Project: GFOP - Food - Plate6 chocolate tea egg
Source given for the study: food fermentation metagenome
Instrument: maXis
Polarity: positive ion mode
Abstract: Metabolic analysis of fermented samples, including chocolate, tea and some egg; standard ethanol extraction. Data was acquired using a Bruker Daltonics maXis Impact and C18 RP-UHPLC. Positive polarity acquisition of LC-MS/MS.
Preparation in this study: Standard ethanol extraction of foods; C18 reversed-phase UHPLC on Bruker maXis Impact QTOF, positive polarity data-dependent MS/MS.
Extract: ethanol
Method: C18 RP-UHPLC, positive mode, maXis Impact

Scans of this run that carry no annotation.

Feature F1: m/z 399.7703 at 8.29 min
339.2205 (100), 357.2294 (37), 331.2141 (30), 340.2239 (28), 163.0149 (16), 321.2104 (14), 86.0953 (11), 358.2342 (10), 124.9973 (9), 184.0711 (7), 313.2043 (6), 216.9775 (5), 341.2310 (5), 332.2180 (5), 181.0217 (4), 198.9678 (4), 128.9819 (3), 314.2098 (3)

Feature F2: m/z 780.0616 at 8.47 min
146.9812 (100), 723.4949 (82), 599.5009 (73), 577.5204 (46), 184.0722 (28), 724.4972 (26), 600.5046 (23), 578.5224 (16), 504.3456 (8), 164.9921 (8), 86.0966 (7), 467.2544 (6), 478.3308 (6), 725.4992 (5), 639.5699 (4), 239.2375 (4), 780.0605 (3), 579.5245 (3)

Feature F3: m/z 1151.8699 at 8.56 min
184.0723 (100), 782.5672 (75), 760.5831 (51), 783.5718 (30), 761.5875 (24), 723.4938 (16), 784.5775 (11), 146.9812 (8), 599.5000 (7), 724.5010 (6), 185.0765 (6), 762.5912 (5), 577.5232 (4), 86.0955 (3), 578.5184 (2)

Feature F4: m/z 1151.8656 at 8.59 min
184.0726 (100), 782.5677 (75), 760.5838 (55), 783.5698 (34), 761.5872 (26), 723.4911 (20), 599.5035 (11), 146.9807 (9), 784.5741 (7), 724.4982 (7), 185.0741 (5), 762.5958 (4), 600.5045 (4), 577.5181 (3), 785.5665 (2)

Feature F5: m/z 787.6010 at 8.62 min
184.0730 (100), 146.9815 (18), 784.5732 (17), 725.4992 (11), 600.5051 (9), 601.5070 (7), 783.5714 (7), 185.0763 (6), 578.5249 (6), 724.4938 (6), 785.5764 (5), 579.5276 (4), 504.3422 (3), 577.5199 (3), 726.5004 (3), 478.3276 (2)

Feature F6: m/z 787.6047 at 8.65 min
184.0728 (100), 784.5745 (17), 146.9809 (16), 725.5021 (9), 578.5231 (7), 185.0756 (7), 600.5029 (7), 601.5048 (7), 783.5682 (7), 724.4991 (4), 785.5787 (4), 504.3459 (4), 579.5266 (4), 478.3270 (2), 726.5026 (2), 787.6007 (2)

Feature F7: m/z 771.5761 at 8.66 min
184.0729 (100), 629.5480 (12), 760.5815 (8), 146.9812 (8), 723.4915 (6), 185.0753 (5), 630.5547 (5), 599.5027 (4), 761.5922 (4), 577.5168 (3), 124.9989 (3), 341.3068 (2), 504.3427 (2)

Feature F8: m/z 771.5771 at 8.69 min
184.0729 (100), 629.5480 (13), 146.9808 (8), 760.5862 (8), 185.0761 (7), 630.5538 (7), 761.5863 (6), 723.4941 (5), 599.5052 (4), 577.5176 (4), 504.3451 (3), 724.4963 (3), 600.5059 (3), 124.9997 (2), 627.5375 (2)

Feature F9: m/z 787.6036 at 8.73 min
184.0729 (100), 784.5730 (17), 146.9810 (17), 725.5012 (9), 601.5049 (6), 600.5058 (6), 185.0758 (6), 724.4994 (6), 783.5682 (6), 578.5235 (5), 785.5772 (4), 579.5284 (4), 504.3446 (4), 478.3300 (4), 124.9976 (2), 726.4997 (2), 787.6024 (2)

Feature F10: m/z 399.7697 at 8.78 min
339.2193 (100), 357.2278 (56), 331.2166 (32), 163.0157 (20), 340.2253 (18), 321.2070 (13), 184.0707 (12), 124.9985 (12), 313.2038 (9), 358.2404 (9), 181.0265 (7), 86.0967 (7), 322.2102 (6), 216.9771 (6), 198.9693 (6)

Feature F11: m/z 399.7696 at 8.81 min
339.2207 (100), 357.2291 (39), 331.2166 (32), 340.2234 (27), 321.2077 (25), 313.2041 (18), 124.9977 (13), 358.2326 (10), 332.2218 (10), 181.0262 (9), 163.0146 (7), 184.0715 (7), 162.9482 (6), 337.2039 (6), 86.0991 (5)

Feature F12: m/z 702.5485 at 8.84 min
184.0730 (100), 339.2903 (57), 364.2614 (15), 340.2914 (7), 561.5255 (4), 279.2677 (4), 266.2852 (3), 95.0877 (3), 185.0776 (3), 261.2633 (3), 124.9988 (3)

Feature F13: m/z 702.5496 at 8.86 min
184.0725 (100), 339.2892 (50), 340.2917 (14), 561.5285 (8), 185.0756 (6), 279.2679 (5), 364.2614 (5), 97.0653 (4), 83.0831 (3), 365.2692 (3)

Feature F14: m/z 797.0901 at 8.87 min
184.0730 (100), 782.5628 (16), 146.9805 (15), 162.9551 (13), 739.4610 (9), 653.5463 (9), 185.0757 (7), 649.5135 (6), 760.5845 (5), 773.5150 (5), 783.5623 (4), 723.5007 (4), 724.5007 (4), 740.4667 (4), 650.5245 (4), 794.6016 (4), 654.5478 (3), 599.5060 (3)

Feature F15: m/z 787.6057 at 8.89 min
184.0726 (100), 784.5743 (14), 146.9816 (12), 601.5085 (7), 725.4998 (7), 185.0760 (5), 600.5076 (5), 783.5707 (5), 578.5211 (5), 785.5767 (5), 504.3447 (4), 724.4998 (4), 579.5258 (4), 787.6050 (3), 478.3272 (3), 577.5212 (2)

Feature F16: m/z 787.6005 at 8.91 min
184.0729 (100), 146.9814 (16), 784.5751 (14), 725.4998 (7), 600.5018 (6), 185.0752 (6), 783.5688 (5), 601.5057 (5), 724.4962 (5), 578.5232 (5), 579.5266 (4), 504.3474 (4), 785.5811 (4), 787.6061 (3), 124.9999 (2), 478.3289 (2), 86.0963 (2)

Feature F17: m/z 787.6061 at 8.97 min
184.0731 (100), 784.5742 (12), 146.9811 (11), 725.5015 (6), 185.0760 (5), 783.5737 (5), 600.5044 (5), 504.3452 (5), 601.5072 (4), 579.5276 (3), 787.6044 (3), 785.5807 (3), 724.5021 (3), 578.5256 (3), 86.0966 (2), 478.3310 (2)

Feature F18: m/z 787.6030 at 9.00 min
184.0729 (100), 784.5753 (12), 146.9819 (11), 725.5009 (6), 185.0755 (5), 600.5045 (5), 724.5002 (4), 785.5766 (4), 783.5710 (4), 601.5056 (4), 504.3430 (4), 578.5234 (3), 787.6037 (3), 579.5273 (3), 478.3286 (3), 577.5194 (2)

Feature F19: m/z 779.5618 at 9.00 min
146.9811 (100), 723.4936 (84), 599.5022 (72), 577.5190 (47), 724.4988 (27), 600.5048 (23), 184.0731 (16), 578.5242 (14), 86.0969 (7), 164.9919 (6), 467.2537 (4), 725.5010 (4), 478.3322 (4), 504.3439 (4), 601.5062 (4), 639.5677 (3), 265.2534 (3), 579.5280 (3)

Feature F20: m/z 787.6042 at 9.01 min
184.0728 (100), 784.5748 (12), 146.9807 (10), 725.5001 (6), 185.0764 (5), 600.5045 (5), 601.5092 (4), 578.5222 (4), 724.4940 (4), 504.3426 (4), 783.5703 (3), 787.6041 (3), 785.5756 (3), 579.5250 (3), 478.3300 (2), 577.5206 (2)

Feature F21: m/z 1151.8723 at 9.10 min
184.0726 (100), 782.5668 (68), 760.5847 (53), 783.5714 (28), 761.5888 (23), 723.4944 (19), 599.5013 (8), 784.5777 (8), 724.4978 (8), 185.0757 (7), 146.9801 (7), 762.5907 (6), 600.5054 (3), 577.5195 (3), 86.0940 (2), 198.0886 (2), 785.5725 (2)

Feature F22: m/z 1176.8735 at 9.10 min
184.0736 (100), 782.5645 (54), 760.5845 (43), 832.5821 (24), 761.5888 (19), 783.5691 (18), 810.6003 (16), 833.5883 (12), 723.4925 (10), 146.9798 (10), 811.6072 (9), 784.5677 (7), 185.0755 (7), 599.5057 (7), 773.5131 (5), 724.4891 (5), 762.5872 (5), 577.5238 (4)

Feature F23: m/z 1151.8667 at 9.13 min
184.0728 (100), 782.5677 (75), 760.5843 (57), 783.5705 (30), 761.5888 (29), 723.4921 (17), 784.5771 (8), 599.5005 (8), 146.9818 (8), 724.4962 (7), 762.5918 (7), 185.0765 (6), 600.5054 (4), 577.5215 (2), 198.0923 (2), 774.6016 (2)

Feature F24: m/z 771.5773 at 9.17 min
184.0729 (100), 629.5505 (21), 146.9809 (9), 630.5541 (8), 760.5876 (8), 723.4951 (7), 599.5009 (6), 185.0761 (5), 577.5193 (5), 761.5904 (4), 724.4944 (3), 600.5049 (3), 341.3038 (3), 627.5373 (3), 628.5440 (2), 86.0963 (2)

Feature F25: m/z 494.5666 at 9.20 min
494.5681 (100), 494.4841 (5)

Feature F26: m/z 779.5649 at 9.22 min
146.9811 (100), 723.4937 (84), 599.5019 (69), 577.5189 (45), 724.4990 (24), 600.5038 (20), 184.0733 (18), 578.5236 (12), 86.0958 (7), 164.9916 (6), 467.2521 (5), 725.5043 (4), 601.5106 (4), 265.2512 (4), 239.2373 (3), 478.3300 (3), 526.3276 (2), 504.3486 (2)

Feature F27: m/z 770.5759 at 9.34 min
184.0730 (100), 629.5504 (23), 146.9816 (12), 760.5881 (11), 630.5543 (10), 723.4919 (9), 599.5006 (7), 185.0764 (7), 627.5356 (6), 341.3046 (5), 761.5847 (5), 724.4952 (4), 577.5249 (4), 600.5031 (3)

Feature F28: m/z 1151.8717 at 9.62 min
184.0729 (100), 782.5673 (74), 760.5849 (55), 783.5693 (31), 761.5894 (24), 723.4948 (14), 599.4991 (8), 146.9813 (7), 784.5770 (7), 762.5928 (6), 724.4951 (6), 185.0740 (5), 600.5002 (3), 577.5159 (3)

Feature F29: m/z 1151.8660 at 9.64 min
184.0729 (100), 782.5684 (73), 760.5850 (54), 783.5714 (30), 761.5908 (24), 723.4951 (18), 599.5005 (8), 784.5737 (8), 146.9812 (7), 724.4969 (7), 762.5955 (6), 185.0755 (6), 577.5161 (4), 600.5065 (3), 785.5709 (2)

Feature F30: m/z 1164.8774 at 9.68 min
782.5676 (100), 184.0729 (85), 783.5708 (40), 760.5829 (27), 723.4951 (25), 761.5892 (16), 808.5825 (16), 146.9813 (14), 784.5764 (13), 786.5999 (11), 599.4940 (9), 724.4991 (8), 809.5884 (8), 504.3452 (8), 577.5193 (8), 86.0963 (6), 787.6028 (5), 600.5023 (5)

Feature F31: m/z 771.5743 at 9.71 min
184.0732 (100), 629.5513 (22), 760.5845 (13), 723.4958 (9), 630.5527 (9), 146.9814 (8), 627.5342 (6), 599.5007 (6), 761.5889 (5), 185.0768 (4), 341.3008 (4), 577.5171 (4), 724.4968 (4), 600.5073 (3), 628.5369 (3), 631.5534 (3), 124.9995 (2)

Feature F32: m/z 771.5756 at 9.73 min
184.0729 (100), 629.5488 (24), 146.9805 (11), 760.5847 (9), 630.5522 (8), 723.4932 (7), 185.0756 (7), 599.5032 (6), 761.5950 (6), 341.3047 (6), 627.5348 (4), 724.4953 (4), 577.5144 (4), 628.5364 (4), 86.0968 (3), 600.5054 (3), 631.5590 (3), 578.5274 (2)

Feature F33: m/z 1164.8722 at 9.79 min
184.0732 (100), 782.5668 (79), 783.5699 (40), 760.5851 (32), 808.5838 (20), 723.4928 (20), 786.6008 (16), 761.5889 (14), 146.9805 (12), 784.5740 (10), 599.4966 (10), 724.4922 (9), 787.6044 (7), 809.5822 (5), 185.0759 (5), 762.5924 (5), 577.5176 (5), 504.3430 (5)

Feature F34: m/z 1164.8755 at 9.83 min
184.0728 (100), 782.5673 (78), 760.5854 (36), 783.5720 (34), 808.5852 (18), 723.4955 (15), 761.5915 (14), 786.6003 (12), 146.9807 (12), 809.5859 (10), 784.5735 (9), 185.0752 (8), 724.4990 (8), 787.6043 (8), 599.5032 (7), 577.5182 (6), 504.3485 (5), 600.5079 (4)

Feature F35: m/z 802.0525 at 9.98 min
184.0728 (100), 504.3448 (43), 657.5743 (29), 505.3503 (13), 146.9785 (10), 603.5331 (10), 478.3266 (9), 185.0753 (9), 656.5690 (8), 658.5765 (8), 522.2484 (7), 625.5178 (5), 577.5215 (4), 799.5561 (4), 749.5156 (3), 560.2610 (3), 496.2330 (3), 445.2667 (3)

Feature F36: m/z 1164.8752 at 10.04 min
184.0729 (100), 782.5680 (56), 760.5854 (32), 808.5814 (26), 783.5705 (25), 786.5981 (18), 761.5905 (16), 723.4958 (13), 809.5829 (11), 146.9790 (9), 787.6022 (7), 784.5739 (7), 749.5081 (5), 185.0779 (5), 724.4977 (5), 762.5933 (4), 599.4986 (4), 810.5873 (4)

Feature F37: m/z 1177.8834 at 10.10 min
184.0730 (100), 808.5847 (46), 782.5659 (45), 786.6038 (32), 809.5855 (24), 783.5722 (19), 760.5848 (18), 749.5086 (13), 787.6026 (12), 723.4959 (10), 761.5856 (10), 810.5895 (8), 146.9809 (8), 625.5175 (7), 784.5801 (6), 750.5168 (6), 185.0759 (5), 724.4985 (4)

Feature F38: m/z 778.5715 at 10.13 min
146.9813 (100), 723.4939 (82), 599.5001 (72), 639.5718 (64), 577.5200 (47), 184.0727 (46), 640.5743 (28), 724.4969 (26), 600.5053 (20), 387.2888 (14), 578.5226 (11), 86.0962 (8), 388.2962 (6), 356.2960 (6), 164.9921 (6), 467.2507 (6), 641.5822 (5), 265.2487 (3)

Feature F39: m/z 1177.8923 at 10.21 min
184.0735 (100), 808.5832 (44), 782.5661 (43), 786.6012 (33), 809.5878 (21), 783.5707 (20), 760.5903 (18), 749.5117 (12), 787.6059 (12), 146.9823 (9), 761.5915 (9), 723.4966 (9), 810.5970 (6), 750.5105 (5), 625.5170 (5), 724.5006 (5), 784.5751 (5), 185.0777 (5)

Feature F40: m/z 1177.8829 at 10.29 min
184.0730 (100), 808.5823 (40), 786.6013 (33), 782.5674 (29), 809.5882 (20), 760.5885 (19), 787.6056 (15), 749.5093 (12), 783.5715 (11), 761.5892 (8), 146.9803 (8), 625.5164 (6), 723.4922 (6), 810.5902 (6), 185.0743 (5), 788.6106 (5), 750.5117 (4), 599.4947 (4)

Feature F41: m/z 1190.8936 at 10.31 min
184.0731 (100), 808.5829 (72), 786.6014 (51), 809.5872 (33), 787.6068 (24), 749.5082 (20), 810.5923 (10), 146.9810 (10), 625.5135 (9), 788.6082 (8), 750.5148 (8), 782.5686 (6), 185.0749 (5), 626.5231 (3), 783.5701 (3), 603.5319 (3), 811.5928 (3), 86.0962 (2)

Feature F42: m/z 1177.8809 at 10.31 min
184.0731 (100), 808.5840 (42), 786.6035 (33), 782.5670 (27), 809.5872 (19), 760.5875 (16), 787.6021 (13), 783.5721 (10), 749.5150 (9), 146.9813 (7), 625.5171 (6), 723.4901 (6), 761.5867 (6), 810.5876 (5), 788.6075 (5), 750.5159 (5), 185.0762 (4), 784.5765 (3)

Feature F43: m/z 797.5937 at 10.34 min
184.0726 (100), 655.5666 (77), 656.5673 (30), 146.9805 (10), 749.5101 (10), 786.6052 (10), 625.5178 (9), 787.6072 (8), 657.5734 (7), 750.5198 (6), 341.3078 (5), 504.3441 (5), 626.5185 (4), 603.5324 (4), 185.0767 (4), 267.2698 (3), 782.5776 (3), 478.3293 (3)

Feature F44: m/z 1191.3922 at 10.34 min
184.0731 (100), 808.5834 (78), 786.6030 (58), 809.5873 (38), 787.6060 (25), 749.5103 (20), 810.5893 (10), 625.5187 (9), 146.9803 (9), 750.5158 (9), 788.6118 (7), 185.0775 (5), 626.5217 (5), 782.5721 (4), 783.5687 (3), 603.5359 (3), 789.6183 (2), 811.5910 (2)

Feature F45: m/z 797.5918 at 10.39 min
184.0731 (100), 655.5656 (49), 656.5715 (19), 786.6014 (16), 749.5114 (12), 146.9801 (10), 625.5170 (10), 787.6034 (9), 185.0757 (6), 657.5676 (5), 603.5402 (5), 750.5112 (4), 626.5146 (3), 184.0294 (3), 502.3224 (3), 478.3290 (2), 788.6130 (2), 604.5432 (2)

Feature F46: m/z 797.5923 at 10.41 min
184.0728 (100), 655.5655 (45), 656.5694 (15), 786.6008 (12), 146.9812 (12), 749.5098 (9), 625.5190 (7), 185.0765 (6), 787.6037 (6), 657.5750 (5), 750.5158 (4), 626.5242 (3), 502.3246 (3), 603.5355 (3), 506.3612 (3), 86.0967 (2), 604.5397 (2)

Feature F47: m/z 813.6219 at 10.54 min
184.0730 (100), 810.5941 (14), 146.9811 (10), 185.0758 (6), 751.5159 (6), 502.3307 (6), 811.5954 (5), 809.5861 (5), 627.5233 (5), 626.5193 (5), 750.5120 (4), 506.3612 (4), 604.5394 (4), 813.6193 (3), 605.5412 (3), 603.5350 (2)

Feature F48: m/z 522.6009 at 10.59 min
522.5979 (100), 520.5771 (11), 381.3344 (4)

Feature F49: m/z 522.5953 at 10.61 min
522.5966 (100), 520.5834 (19), 520.5525 (8), 381.3271 (4)

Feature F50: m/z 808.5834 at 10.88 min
808.5846 (100), 146.9814 (79), 749.5107 (54), 625.5187 (54), 184.0733 (40), 750.5137 (28), 603.5361 (26), 626.5204 (23), 604.5383 (12), 86.0964 (7), 164.9924 (6), 627.5255 (6), 751.5196 (5), 465.2351 (5), 605.5432 (3), 267.2670 (2), 502.3297 (2), 263.2359 (2)

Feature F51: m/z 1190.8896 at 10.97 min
184.0727 (100), 808.5836 (83), 786.6021 (59), 809.5898 (40), 787.6049 (21), 749.5089 (19), 750.5117 (10), 810.5912 (10), 146.9822 (10), 788.6069 (8), 625.5170 (8), 185.0763 (6), 626.5214 (4), 782.5718 (4), 603.5301 (4), 751.5256 (4), 86.0954 (3), 751.4958 (3)

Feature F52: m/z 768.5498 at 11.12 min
164.0085 (100), 768.5557 (80), 627.5323 (66), 605.5505 (48), 120.9658 (40), 725.5083 (36), 628.5419 (29), 606.5527 (23), 726.5172 (13), 629.5467 (10), 138.9750 (9), 607.5558 (6), 441.2354 (6), 145.9977 (6), 184.0742 (5), 766.5455 (4), 608.5621 (4), 182.0172 (4)

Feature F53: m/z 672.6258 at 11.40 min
672.6264 (100), 672.4895 (1)

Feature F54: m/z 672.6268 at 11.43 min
672.6273 (100), 264.2696 (1)

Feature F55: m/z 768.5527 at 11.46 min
164.0077 (100), 768.5534 (92), 627.5352 (60), 725.5098 (49), 605.5519 (48), 120.9654 (36), 606.5553 (21), 726.5107 (20), 628.5395 (19), 145.9965 (8), 629.5381 (6), 607.5548 (5), 727.5129 (5), 441.2435 (5), 442.2390 (5), 182.0181 (5), 443.2566 (4), 605.4540 (4)

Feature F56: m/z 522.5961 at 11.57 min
522.5975 (100), 520.5886 (5)

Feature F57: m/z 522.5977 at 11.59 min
522.5966 (100), 520.5824 (3)

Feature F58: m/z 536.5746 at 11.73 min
536.5778 (100), 284.2931 (7), 282.2762 (4)

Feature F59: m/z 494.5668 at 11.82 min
494.5662 (100), 270.3132 (4)

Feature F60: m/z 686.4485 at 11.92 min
686.4489 (100), 683.4448 (8), 591.3777 (6)

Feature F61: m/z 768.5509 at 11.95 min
768.5531 (100), 164.0079 (95), 605.5507 (73), 725.5104 (55), 627.5334 (53), 120.9652 (36), 606.5576 (27), 628.5363 (27), 726.5108 (27), 145.9975 (9), 441.2394 (9), 607.5577 (7), 727.5128 (6), 265.2534 (6), 629.5404 (5), 461.2600 (5), 182.0191 (4), 443.2617 (4)

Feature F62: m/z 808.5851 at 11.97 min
808.5845 (100), 146.9810 (73), 749.5106 (56), 625.5178 (52), 750.5152 (27), 603.5351 (25), 626.5224 (20), 604.5374 (10), 751.5159 (9), 627.5230 (6), 164.9917 (6), 465.2379 (6), 184.0728 (5), 86.0969 (3), 605.5533 (3), 147.9856 (2), 469.2672 (2), 524.3088 (2)

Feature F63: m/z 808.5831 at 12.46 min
808.5845 (100), 146.9814 (72), 749.5111 (52), 625.5185 (51), 603.5369 (26), 750.5144 (25), 626.5201 (23), 604.5376 (11), 751.5198 (6), 164.9916 (5), 627.5200 (5), 184.0736 (5), 86.0951 (4), 465.2360 (3), 267.2682 (2), 502.3370 (2), 605.5409 (2), 263.2354 (2)

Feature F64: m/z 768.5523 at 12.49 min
164.0074 (100), 768.5535 (73), 605.5508 (58), 627.5344 (47), 725.5107 (43), 120.9657 (39), 628.5401 (25), 606.5578 (22), 726.5125 (16), 441.2343 (7), 182.0190 (6), 607.5540 (5), 629.5387 (5), 145.9988 (5), 645.5394 (4), 727.5161 (4), 461.2642 (4), 443.2510 (3)

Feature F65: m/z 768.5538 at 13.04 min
164.0081 (100), 768.5540 (73), 605.5517 (51), 627.5347 (51), 725.5120 (50), 120.9655 (31), 606.5558 (23), 628.5363 (22), 726.5151 (20), 441.2376 (8), 727.5180 (6), 629.5413 (5), 145.9975 (4), 443.2585 (4), 461.2654 (3), 182.0207 (3), 607.5569 (3), 442.2459 (3)

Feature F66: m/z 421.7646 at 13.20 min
184.0726 (100), 189.0055 (76), 124.9986 (70), 163.0143 (68), 174.9898 (54), 203.0199 (40), 185.0095 (36), 86.0974 (34), 335.1681 (30), 181.0243 (29), 199.0018 (28), 169.0169 (26), 225.0439 (26), 130.9974 (26), 334.1665 (26), 337.1739 (26), 151.0069 (21), 181.0507 (20)

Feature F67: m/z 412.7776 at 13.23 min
337.2054 (100), 338.2086 (19), 319.1947 (19), 355.2154 (17), 163.0147 (15), 359.2470 (9), 184.0725 (8), 341.2355 (7), 124.9981 (7), 86.0976 (5), 339.2158 (4), 360.2478 (4), 320.1964 (4), 228.9768 (4), 356.2161 (4), 190.9616 (4), 136.9292 (3), 181.0248 (3)

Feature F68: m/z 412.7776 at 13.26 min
337.2052 (100), 338.2086 (21), 319.1959 (17), 355.2158 (17), 163.0142 (12), 359.2475 (12), 341.2379 (9), 125.0004 (7), 228.9775 (5), 86.0964 (5), 339.2167 (4), 154.9415 (4), 320.1983 (4), 184.0740 (4), 172.9529 (3), 181.0250 (3), 216.9769 (3), 136.9289 (3)

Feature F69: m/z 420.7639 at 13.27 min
335.1672 (100), 163.0152 (37), 333.1507 (28), 124.9989 (27), 351.1603 (27), 184.0739 (22), 86.0958 (19), 213.9567 (18), 336.1732 (17), 353.1769 (16), 355.1915 (13), 331.1376 (12), 226.9404 (12), 181.0255 (11), 334.1661 (11), 269.9828 (10), 375.2183 (10), 244.9533 (10)

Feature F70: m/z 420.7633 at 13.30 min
335.1665 (100), 333.1485 (42), 351.1596 (30), 163.0165 (28), 336.1677 (27), 124.9982 (25), 355.1947 (18), 334.1563 (18), 353.1792 (18), 86.0966 (17), 213.9533 (17), 184.0735 (16), 352.1662 (14), 375.2184 (12), 256.0023 (12), 266.9091 (11), 226.9384 (11), 331.1370 (10)
